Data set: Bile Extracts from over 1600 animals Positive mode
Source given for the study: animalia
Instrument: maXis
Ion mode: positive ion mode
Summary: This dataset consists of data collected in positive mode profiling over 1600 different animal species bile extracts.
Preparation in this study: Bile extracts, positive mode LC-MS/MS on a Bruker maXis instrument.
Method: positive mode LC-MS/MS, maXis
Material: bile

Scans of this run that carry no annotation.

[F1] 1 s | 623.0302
{"x": [269.9363, 287.9471, 329.9548, 331.9541, 351.9580, 373.9604, 393.9681, 413.9738, 415.9675, 455.9865, 457.9884, 475.9944, 477.9888, 478.9856, 540.0045, 541.0089, 558.0169, 623.0328],
 "rel_int": [4, 5, 4, 10, 8, 4, 19, 10, 12, 20, 6, 24, 37, 4, 95, 12, 30, 100]}

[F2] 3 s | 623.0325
{"x": [269.9362, 289.9449, 331.9532, 351.9568, 353.9540, 393.9706, 395.9677, 413.9767, 415.9735, 455.9843, 457.9883, 475.9933, 477.9885, 478.9808, 540.0046, 541.0066, 558.0167, 623.0309],
 "rel_int": [5, 7, 14, 9, 5, 21, 5, 14, 14, 18, 7, 24, 40, 5, 99, 12, 36, 100]}

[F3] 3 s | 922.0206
{"x": [299.1530, 301.1472, 512.7717, 736.4985, 922.0075],
 "rel_int": [5, 10, 5, 4, 100]}

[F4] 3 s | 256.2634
{"x": [112.9866, 116.9913, 119.0814, 149.0116, 157.0919, 195.0625, 254.2557, 256.2638],
 "rel_int": [5, 6, 5, 6, 6, 7, 7, 100]}

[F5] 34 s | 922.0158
{"x": [301.1481, 883.9331, 922.0159],
 "rel_int": [6, 4, 100]}

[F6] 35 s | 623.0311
{"x": [289.9431, 291.9373, 331.9545, 351.9615, 353.9555, 393.9684, 395.9661, 413.9786, 415.9743, 455.9873, 457.9867, 475.9924, 477.9882, 540.0058, 541.0095, 558.0146, 559.0222, 623.0317],
 "rel_int": [8, 6, 11, 9, 6, 22, 6, 20, 18, 21, 7, 27, 43, 100, 13, 34, 5, 94]}

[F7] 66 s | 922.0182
{"x": [136.0894, 236.8381, 259.0057, 301.1430, 677.9628, 922.0114],
 "rel_int": [5, 5, 5, 5, 6, 100]}

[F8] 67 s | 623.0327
{"x": [287.9478, 289.9409, 331.9539, 351.9605, 353.9542, 393.9696, 395.9654, 413.9729, 415.9738, 455.9875, 457.9814, 475.9926, 477.9869, 478.9828, 540.0052, 541.0096, 558.0172, 623.0314],
 "rel_int": [5, 7, 9, 8, 6, 20, 4, 12, 14, 20, 7, 21, 40, 5, 100, 13, 34, 97]}

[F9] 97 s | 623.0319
{"x": [289.9427, 329.9557, 331.9535, 351.9608, 353.9557, 373.9612, 393.9691, 413.9770, 415.9700, 455.9852, 457.9837, 475.9888, 477.9889, 540.0051, 541.0051, 558.0166, 559.0198, 623.0325],
 "rel_int": [7, 4, 10, 9, 5, 5, 20, 14, 13, 19, 5, 23, 36, 98, 11, 34, 5, 100]}

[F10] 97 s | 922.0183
{"x": [243.0422, 578.9052, 643.9955, 677.9830, 922.0099],
 "rel_int": [4, 5, 5, 7, 100]}

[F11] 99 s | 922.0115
{"x": [134.9929, 245.8855, 301.1539, 677.9698, 922.0193],
 "rel_int": [5, 6, 7, 4, 100]}

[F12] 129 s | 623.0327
{"x": [289.9431, 291.9398, 329.9514, 331.9521, 351.9573, 393.9700, 413.9742, 415.9738, 455.9851, 457.9844, 475.9906, 477.9872, 478.9891, 540.0063, 541.0084, 558.0166, 559.0189, 623.0333],
 "rel_int": [7, 5, 4, 13, 8, 20, 15, 14, 19, 7, 19, 33, 7, 100, 14, 31, 5, 91]}

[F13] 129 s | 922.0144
{"x": [301.1432, 333.1453, 789.9511, 922.0115],
 "rel_int": [7, 4, 5, 100]}

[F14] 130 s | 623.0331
{"x": [287.9475, 289.9474, 331.9540, 333.9506, 351.9590, 353.9548, 393.9713, 413.9782, 415.9713, 455.9898, 457.9851, 475.9932, 477.9900, 478.9926, 540.0068, 541.0082, 558.0165, 623.0323],
 "rel_int": [6, 8, 13, 5, 10, 5, 25, 13, 13, 18, 7, 26, 42, 6, 98, 10, 29, 100]}

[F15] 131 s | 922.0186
{"x": [301.1441, 315.9190, 677.9319, 677.9742, 922.0077],
 "rel_int": [6, 3, 3, 5, 100]}

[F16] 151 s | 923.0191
{"x": [301.0726, 302.0263, 302.0741, 303.0313, 303.0708, 304.0660, 510.8502, 613.6835, 644.0184, 923.0253],
 "rel_int": [100, 3, 14, 4, 4, 4, 3, 3, 5, 25]}

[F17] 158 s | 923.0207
{"x": [301.0729, 302.0252, 302.0703, 303.0671, 304.0664, 923.0134],
 "rel_int": [100, 2, 16, 6, 2, 4]}

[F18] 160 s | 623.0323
{"x": [269.9361, 287.9468, 289.9435, 291.9372, 331.9521, 351.9615, 373.9714, 393.9682, 413.9723, 415.9728, 455.9872, 457.9826, 475.9960, 477.9888, 540.0046, 541.0084, 558.0177, 623.0326],
 "rel_int": [5, 6, 7, 5, 13, 9, 5, 27, 14, 11, 21, 7, 22, 38, 100, 15, 33, 91]}

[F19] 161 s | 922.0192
{"x": [217.0846, 279.0792, 299.1668, 300.9849, 301.0695, 302.0358, 302.0766, 303.0036, 303.0739, 319.0980, 433.1497, 506.2396, 556.0504, 644.0148, 884.3159, 922.0234],
 "rel_int": [3, 5, 4, 5, 100, 4, 13, 3, 9, 4, 3, 3, 3, 3, 4, 75]}

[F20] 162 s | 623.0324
{"x": [269.9338, 287.9485, 289.9436, 291.9376, 331.9517, 351.9598, 373.9618, 393.9698, 413.9774, 415.9684, 455.9861, 457.9831, 475.9920, 477.9885, 540.0062, 541.0070, 558.0184, 623.0311],
 "rel_int": [6, 6, 10, 5, 14, 11, 7, 26, 20, 16, 21, 7, 24, 46, 100, 15, 39, 96]}

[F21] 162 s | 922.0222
{"x": [301.0739, 302.0750, 565.9604, 789.9965],
 "rel_int": [100, 26, 10, 10]}

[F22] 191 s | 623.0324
{"x": [287.9482, 289.9417, 331.9521, 351.9583, 353.9497, 373.9676, 393.9712, 413.9755, 415.9711, 455.9876, 457.9852, 475.9935, 477.9871, 478.9871, 540.0054, 541.0115, 558.0176, 623.0341],
 "rel_int": [5, 7, 12, 8, 5, 5, 27, 13, 14, 21, 7, 21, 42, 5, 100, 11, 36, 92]}

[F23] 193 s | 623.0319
{"x": [125.9917, 289.9431, 329.9597, 331.9540, 351.9583, 353.9563, 373.9573, 393.9696, 413.9755, 415.9698, 455.9880, 457.9865, 475.9896, 477.9901, 540.0062, 541.0072, 558.0184, 623.0327],
 "rel_int": [6, 8, 5, 16, 10, 6, 6, 26, 15, 19, 23, 8, 22, 43, 100, 13, 37, 94]}

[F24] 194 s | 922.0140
{"x": [301.1430, 337.1695, 586.2480, 611.1374, 677.9866, 789.9705, 922.0219],
 "rel_int": [7, 5, 5, 4, 8, 6, 100]}

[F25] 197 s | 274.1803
{"x": [131.0878, 133.0182, 153.0082, 162.0959, 172.1125, 173.1039, 173.1217, 179.0673, 186.1375, 209.1251, 214.1046, 239.1801, 259.1502, 260.1687, 272.1690, 274.1779],
 "rel_int": [3, 3, 3, 3, 13, 4, 5, 3, 3, 3, 3, 3, 5, 3, 3, 100]}

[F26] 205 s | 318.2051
{"x": [149.0210, 198.1087, 199.1377, 245.0704, 263.0813, 300.1269, 300.1914, 301.1960, 302.1696, 302.2111, 316.2098, 318.2078],
 "rel_int": [3, 2, 3, 3, 2, 6, 100, 24, 3, 4, 2, 10]}

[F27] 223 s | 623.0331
{"x": [269.9349, 289.9421, 290.9297, 331.9516, 351.9588, 353.9564, 393.9706, 413.9757, 415.9695, 455.9884, 457.9843, 475.9923, 477.9890, 478.9902, 540.0049, 541.0085, 558.0195, 623.0322],
 "rel_int": [5, 9, 6, 14, 9, 5, 23, 15, 14, 21, 6, 21, 37, 5, 100, 10, 33, 88]}

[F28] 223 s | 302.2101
{"x": [109.1083, 118.0460, 125.0030, 143.0885, 144.0562, 147.0739, 161.0978, 165.0787, 183.1115, 195.1207, 199.1093, 200.1347, 201.1416, 211.1483, 241.0654, 284.1592, 300.1932, 302.2102],
 "rel_int": [2, 3, 2, 3, 2, 2, 3, 3, 2, 3, 5, 6, 5, 3, 2, 5, 11, 100]}

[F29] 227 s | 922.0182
{"x": [197.0454, 243.1479, 351.1977, 352.1670, 383.0692, 503.2711, 517.2166, 519.1843, 551.2249, 552.2269, 554.2510, 556.2771, 574.2032, 643.9919, 791.0147, 834.0681, 922.0064],
 "rel_int": [5, 5, 5, 5, 5, 5, 5, 5, 6, 6, 6, 6, 5, 8, 7, 5, 100]}

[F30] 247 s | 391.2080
{"x": [127.0689, 135.0817, 145.0917, 149.0197, 158.1030, 159.1185, 201.1482, 211.1467, 221.0883, 227.1416, 257.1848, 283.1278, 294.1211, 329.1774, 371.1707, 389.1811, 389.2164, 391.2056],
 "rel_int": [6, 6, 4, 6, 5, 5, 5, 5, 5, 7, 5, 5, 5, 5, 5, 11, 7, 100]}

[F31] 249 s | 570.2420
{"x": [145.1024, 194.1337, 239.1379, 241.9980, 251.9980, 267.1652, 269.9778, 409.2850, 491.3335, 518.2114, 528.2275, 534.1675, 534.2381, 546.2307, 552.2453, 553.2214, 568.1786, 570.2401],
 "rel_int": [4, 4, 3, 13, 3, 4, 4, 3, 4, 5, 5, 4, 4, 4, 9, 3, 4, 100]}

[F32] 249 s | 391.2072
{"x": [135.0853, 143.0862, 149.0245, 149.0981, 171.0860, 199.1127, 207.0913, 227.1237, 281.1462, 285.1451, 285.1612, 295.1727, 298.1204, 341.1705, 347.1533, 373.2148, 389.1814, 391.2057],
 "rel_int": [12, 11, 12, 10, 8, 9, 9, 9, 9, 10, 11, 9, 8, 9, 9, 14, 24, 100]}

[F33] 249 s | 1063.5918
{"x": [196.0272, 255.2131, 273.2189, 301.2537, 302.2579, 460.2464, 478.2613, 479.2585, 496.2689, 497.2683, 514.2845, 515.2865, 532.2939, 533.2993, 534.2997, 536.2705, 554.2830, 576.2481],
 "rel_int": [16, 6, 7, 18, 6, 11, 25, 6, 16, 7, 18, 5, 100, 28, 9, 7, 7, 4]}

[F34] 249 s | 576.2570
{"x": [169.9910, 173.1043, 211.9949, 225.1092, 253.1981, 257.2101, 258.0085, 292.1880, 335.2400, 357.2014, 373.1917, 373.2735, 375.2184, 377.1915, 523.2116, 574.2343, 574.3196, 576.2603],
 "rel_int": [4, 4, 17, 4, 4, 3, 6, 4, 4, 5, 4, 3, 4, 4, 3, 4, 4, 100]}

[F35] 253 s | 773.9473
{"x": [319.2393, 337.2508, 338.2556, 462.2654, 463.2684, 464.2673, 465.2694, 480.2759, 481.2796, 482.2776, 498.2869, 499.2897, 500.2869, 516.2979, 517.3013],
 "rel_int": [3, 15, 4, 100, 30, 9, 2, 42, 12, 4, 28, 8, 3, 10, 3]}

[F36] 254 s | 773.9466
{"x": [208.0634, 319.2394, 337.2503, 338.2547, 462.2652, 463.2693, 464.2666, 480.2763, 481.2793, 482.2751, 498.2868, 499.2912, 500.2852, 516.2973, 517.2996],
 "rel_int": [3, 3, 17, 5, 100, 31, 9, 41, 13, 3, 27, 9, 3, 14, 4]}

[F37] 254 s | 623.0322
{"x": [287.9482, 289.9431, 290.9278, 331.9518, 351.9590, 393.9703, 395.9665, 413.9767, 415.9719, 455.9882, 457.9825, 475.9930, 477.9890, 478.9854, 540.0061, 541.0087, 558.0154, 623.0308],
 "rel_int": [4, 6, 5, 12, 9, 23, 5, 13, 13, 21, 8, 23, 38, 5, 100, 12, 32, 98]}

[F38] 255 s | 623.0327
{"x": [269.9393, 289.9438, 331.9549, 333.9487, 351.9596, 353.9554, 393.9699, 395.9680, 413.9766, 415.9725, 455.9868, 457.9815, 475.9938, 477.9891, 540.0059, 541.0080, 558.0175, 623.0306],
 "rel_int": [6, 9, 12, 5, 9, 6, 22, 5, 17, 14, 21, 6, 23, 36, 100, 13, 34, 93]}

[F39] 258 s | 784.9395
{"x": [337.2517, 338.2560, 413.2652, 462.2636, 463.2687, 464.2703, 480.2768, 481.2805, 498.2874, 499.2927, 502.2584, 516.2971, 517.3032, 520.2648, 521.2716, 538.2783, 539.2825, 540.2785],
 "rel_int": [19, 5, 5, 79, 22, 8, 41, 10, 28, 8, 10, 30, 9, 24, 8, 100, 30, 12]}

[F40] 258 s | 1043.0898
{"x": [337.2530, 462.2663, 463.2711, 480.2762, 481.2746, 498.2905, 499.2928, 516.2983, 517.3003, 518.3018, 520.2698, 538.2809, 539.2834, 540.2828, 541.2745, 1031.5984, 1032.5975, 1033.5917],
 "rel_int": [5, 34, 12, 35, 10, 37, 12, 98, 30, 12, 9, 100, 30, 11, 4, 24, 15, 8]}

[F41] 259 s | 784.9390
{"x": [208.0650, 337.2482, 338.2545, 462.2661, 463.2680, 464.2708, 480.2759, 481.2780, 498.2856, 499.2912, 502.2566, 516.2981, 517.3031, 520.2693, 521.2747, 538.2792, 539.2864, 540.2872],
 "rel_int": [6, 22, 6, 77, 21, 7, 35, 11, 24, 9, 8, 31, 8, 24, 8, 100, 32, 11]}

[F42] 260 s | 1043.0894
{"x": [462.2656, 463.2705, 480.2817, 481.2837, 482.2791, 498.2856, 499.2912, 500.2943, 516.2985, 517.3001, 518.2997, 520.2683, 538.2813, 539.2853, 540.2864, 1031.6034, 1032.6029, 1033.6075],
 "rel_int": [42, 10, 38, 11, 6, 44, 14, 4, 92, 39, 11, 10, 100, 29, 13, 21, 16, 11]}

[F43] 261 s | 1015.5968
{"x": [208.0655, 319.2470, 337.2500, 338.2542, 462.1436, 462.2658, 463.2730, 464.2732, 465.2757, 480.2771, 481.2777, 482.2789, 498.2853, 499.2954, 500.2904, 516.2986, 517.2999, 518.3065],
 "rel_int": [5, 2, 18, 5, 3, 100, 24, 13, 4, 51, 13, 4, 33, 7, 3, 37, 10, 3]}

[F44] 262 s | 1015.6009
{"x": [208.0646, 337.2506, 338.2544, 355.2653, 462.2656, 463.2717, 464.2730, 465.2848, 480.2758, 481.2789, 482.2787, 498.2848, 499.2965, 500.2743, 500.2911, 516.2991, 517.3073, 518.3040],
 "rel_int": [6, 20, 7, 3, 100, 25, 16, 5, 52, 14, 6, 31, 10, 3, 3, 37, 12, 4]}

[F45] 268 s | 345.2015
{"x": [149.0229, 173.0658, 178.1000, 183.1193, 195.1259, 197.0800, 197.1234, 227.1405, 234.0203, 241.1576, 256.1394, 269.1567, 302.1525, 327.0881, 327.1853, 328.0766, 343.1495, 345.2001],
 "rel_int": [5, 5, 11, 5, 5, 5, 6, 5, 4, 4, 6, 7, 10, 12, 4, 5, 5, 100]}

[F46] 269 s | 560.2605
{"x": [147.9711, 227.0864, 263.1296, 286.2625, 321.0852, 337.2476, 504.2025, 521.2449, 524.2170, 536.2192, 540.1957, 558.2249, 558.3214, 560.2634],
 "rel_int": [3, 3, 2, 2, 3, 2, 2, 3, 3, 3, 2, 5, 3, 100]}

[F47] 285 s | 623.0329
{"x": [289.9430, 290.9276, 329.9608, 331.9535, 351.9615, 352.9413, 393.9706, 413.9764, 415.9710, 455.9891, 457.9801, 475.9934, 477.9883, 478.9839, 540.0063, 541.0088, 558.0179, 623.0328],
 "rel_int": [9, 5, 6, 17, 8, 5, 29, 20, 13, 21, 6, 24, 43, 5, 100, 11, 33, 86]}

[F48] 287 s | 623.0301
{"x": [125.9930, 269.9367, 287.9485, 289.9447, 331.9522, 351.9604, 393.9690, 413.9764, 415.9714, 455.9880, 457.9810, 475.9924, 477.9889, 478.9851, 540.0059, 541.0068, 558.0165, 623.0316],
 "rel_int": [4, 5, 5, 8, 11, 8, 23, 16, 14, 21, 6, 22, 41, 5, 100, 13, 32, 98]}

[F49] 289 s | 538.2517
{"x": [148.0046, 184.0766, 279.1230, 293.1781, 311.1859, 351.1741, 383.2992, 395.2575, 396.2610, 413.2659, 484.2572, 502.2157, 503.2402, 520.1904, 520.2467, 521.2315, 522.2508, 538.2482],
 "rel_int": [9, 5, 3, 3, 3, 3, 3, 3, 4, 3, 4, 11, 6, 5, 24, 4, 4, 100]}

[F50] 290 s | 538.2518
{"x": [131.0912, 148.0023, 159.1140, 169.1044, 184.0700, 213.1603, 381.3104, 395.2484, 413.2870, 484.2315, 502.2112, 502.2646, 518.3293, 520.2418, 521.2474, 522.2577, 536.2479, 538.2485],
 "rel_int": [8, 25, 9, 8, 9, 9, 8, 13, 10, 12, 17, 12, 9, 40, 19, 10, 8, 100]}

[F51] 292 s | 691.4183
{"x": [184.0731, 337.1672, 339.1974, 341.1784, 355.0967, 355.1828, 356.1879, 357.0840, 357.1155, 357.1987, 358.2047, 359.1866, 359.2130, 360.2194, 373.2063, 375.2160, 431.2761, 622.0264],
 "rel_int": [4, 3, 5, 3, 6, 100, 28, 4, 4, 70, 17, 11, 12, 4, 4, 8, 3, 3]}

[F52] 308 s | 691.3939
{"x": [184.0712, 299.1913, 341.1990, 355.1494, 355.1931, 355.2318, 357.1356, 357.2007, 357.3072, 358.2070, 359.2051, 371.1930, 373.2041, 374.2132, 374.3204, 375.2171, 377.1571, 379.1841],
 "rel_int": [4, 7, 9, 4, 6, 3, 6, 100, 4, 18, 9, 3, 19, 6, 4, 9, 3, 7]}

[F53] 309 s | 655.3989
{"x": [299.2021, 300.1975, 301.1938, 337.1798, 338.1723, 339.1915, 340.1967, 341.1427, 341.1778, 341.2147, 343.1924, 355.1850, 356.1913, 357.2018, 358.2101, 359.2111, 371.2313, 622.0336],
 "rel_int": [7, 6, 4, 15, 4, 28, 9, 3, 5, 6, 3, 20, 5, 100, 33, 3, 3, 3]}

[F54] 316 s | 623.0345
{"x": [245.9385, 269.9349, 287.9477, 289.9402, 331.9539, 351.9575, 393.9715, 413.9739, 415.9691, 455.9876, 457.9794, 475.9908, 477.9897, 478.9867, 540.0044, 541.0043, 558.0163, 623.0336],
 "rel_int": [6, 6, 6, 8, 12, 7, 26, 13, 14, 18, 6, 23, 44, 6, 98, 14, 35, 100]}

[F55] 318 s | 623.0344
{"x": [287.9486, 289.9426, 290.9309, 331.9564, 351.9573, 353.9570, 393.9715, 413.9792, 415.9748, 455.9881, 457.9863, 475.9920, 477.9910, 478.9875, 540.0057, 541.0135, 558.0179, 623.0311],
 "rel_int": [5, 8, 5, 15, 9, 7, 25, 18, 19, 21, 5, 23, 39, 7, 100, 12, 33, 90]}

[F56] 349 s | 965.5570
{"x": [321.1816, 337.0744, 337.1772, 338.1798, 339.1858],
 "rel_int": [2, 3, 100, 23, 11]}

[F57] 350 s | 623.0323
{"x": [269.9365, 287.9476, 289.9475, 331.9557, 333.9474, 351.9571, 353.9563, 393.9695, 413.9777, 415.9720, 455.9883, 457.9894, 475.9965, 477.9894, 540.0059, 541.0129, 558.0165, 623.0342],
 "rel_int": [6, 6, 5, 14, 6, 10, 6, 21, 16, 14, 21, 6, 20, 42, 100, 12, 35, 90]}

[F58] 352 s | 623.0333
{"x": [287.9504, 289.9440, 331.9569, 333.9497, 351.9581, 393.9698, 413.9752, 415.9754, 455.9879, 457.9865, 475.9941, 477.9891, 478.9892, 539.9032, 540.0070, 541.0062, 558.0150, 623.0330],
 "rel_int": [5, 8, 13, 5, 12, 25, 12, 12, 18, 7, 25, 44, 4, 6, 100, 13, 30, 83]}

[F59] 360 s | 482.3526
{"x": [104.1078, 105.1113, 110.1032, 125.0015, 131.0837, 165.0548, 181.0276, 184.0039, 184.0746, 208.0699, 240.0762, 242.1177, 250.0894, 363.1748, 393.2610, 409.1841, 480.2026],
 "rel_int": [46, 5, 4, 8, 4, 4, 6, 4, 100, 4, 4, 5, 4, 10, 4, 7, 5]}

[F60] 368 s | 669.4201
{"x": [151.0706, 157.0986, 184.0756, 186.0765, 271.1721, 301.2079, 318.1753, 323.1937, 343.2270, 367.1806, 368.2319, 371.1707, 378.2852, 391.0709, 622.0207, 623.0392, 666.4209, 669.4128],
 "rel_int": [3, 3, 3, 3, 4, 4, 3, 3, 4, 3, 3, 3, 3, 3, 4, 3, 3, 100]}
